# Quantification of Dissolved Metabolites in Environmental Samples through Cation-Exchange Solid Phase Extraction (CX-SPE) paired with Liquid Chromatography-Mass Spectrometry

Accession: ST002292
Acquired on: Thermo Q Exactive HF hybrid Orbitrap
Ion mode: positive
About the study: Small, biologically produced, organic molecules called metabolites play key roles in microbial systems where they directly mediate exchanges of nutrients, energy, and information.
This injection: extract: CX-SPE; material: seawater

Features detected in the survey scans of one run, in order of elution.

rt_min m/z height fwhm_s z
1.45 382.201 2.2e4 4 -
1.45 144.081 1.8e4 9 -
1.46 512.504 2.3e4 7 -
1.46 319.139 2.2e4 6 -
1.46 207.124 2.2e4 9 -
1.46 227.329 2.1e4 6 -
1.48 341.186 8.3e4 7 -
1.48 233.117 6.2e4 8 -
1.50 328.223 7.6e4 7 -
1.50 283.165 5.8e4 8 -
1.50 141.030 4.6e4 6 -
1.50 305.115 2.9e4 7 -
1.50 364.196 2.5e4 10 -
1.50 422.142 2.5e4 5 -
1.50 330.107 2.1e4 8 -
1.51 239.106 3.8e4 6 -
1.51 292.100 2.5e4 4 -
1.53 277.084 4.9e4 7 -
1.53 327.207 4.7e4 13 -
1.53 312.159 3.5e4 10 -
1.53 255.159 3.4e4 7 -
1.53 273.148 3.4e4 18 -
1.53 263.107 3.1e4 7 -
1.53 326.175 2.2e4 7 -
1.53 304.176 1.8e4 13 -
1.54 300.159 7.3e4 10 -
1.54 219.102 5.3e4 6 -
1.54 461.273 4.7e4 17 -
1.54 281.117 4.5e4 13 -
1.54 119.086 3.7e4 40 -
1.54 261.149 3.6e4 12 -
1.54 608.103 3.0e4 7 -
1.54 279.159 2.9e4 64 -
1.54 239.149 2.3e4 81 -
1.54 289.249 2.0e4 8 -
1.54 342.170 1.7e4 5 -
1.56 286.144 1.9e4 8 -
1.57 175.148 1.8e4 5 -
1.59 322.051 7.2e4 8 -
1.59 314.211 4.0e4 11 -
1.59 247.165 3.6e4 25 -
1.59 314.176 2.6e4 14 -
1.59 181.097 2.6e4 73 -
1.59 258.206 2.6e4 9 -
1.59 296.186 2.1e4 6 -
1.59 271.133 2.1e4 11 -
1.60 235.154 7.0e4 9 -
1.60 259.148 4.7e4 11 -
1.60 269.117 4.0e4 10 -
1.60 152.118 3.5e4 11 -
1.60 251.107 3.3e4 13 -
1.60 157.122 3.2e4 8 -
1.60 258.170 3.1e4 22 -
1.60 185.117 2.8e4 5 -
1.60 280.212 2.8e4 8 -
1.60 179.035 2.6e4 23 -
1.60 282.112 2.4e4 6 -
1.62 239.110 5.2e4 8 -
1.62 297.161 5.1e4 23 -
1.62 259.133 4.5e4 12 -
1.62 286.180 4.5e4 10 -
1.62 309.227 4.2e4 13 -
1.62 165.091 3.9e4 21 -
1.62 302.175 3.6e4 22 -
1.62 216.095 3.5e4 15 -
1.62 191.164 3.5e4 11 -
1.62 106.066 3.2e4 5 -
1.62 217.122 3.1e4 9 -
1.62 550.709 3.0e4 8 -
1.62 171.138 3.0e4 10 -
1.62 220.169 3.0e4 18 -
1.62 211.169 2.8e4 23 -
1.62 298.144 2.8e4 24 -
1.62 252.180 2.8e4 6 -
1.62 249.112 2.6e4 5 -
1.62 217.089 2.6e4 6 -
1.62 77.039 2.6e4 6 -
1.62 316.190 2.4e4 6 -
1.62 299.128 2.4e4 9 -
1.62 137.082 2.1e4 7 -
1.64 656.253 5.5e4 89 -
1.64 284.186 4.8e4 12 -
1.64 261.111 3.2e4 11 -
1.64 245.194 3.2e4 5 -
1.64 245.117 3.0e4 8 -
1.64 193.159 3.0e4 15 -
1.64 260.128 2.8e4 9 -
1.65 234.134 6.3e4 8 -
1.65 225.148 5.4e4 14 -
1.65 246.170 5.2e4 15 -
1.65 192.138 5.1e4 21 -
1.65 252.217 4.2e4 7 -
1.65 172.170 4.1e4 9 -
1.65 207.138 4.0e4 11 -
1.65 195.138 4.0e4 19 -
1.65 202.144 3.5e4 8 -
1.65 273.254 3.5e4 14 -
1.65 267.102 3.4e4 6 -
1.65 345.181 3.3e4 79 -
1.65 244.154 3.1e4 9 -
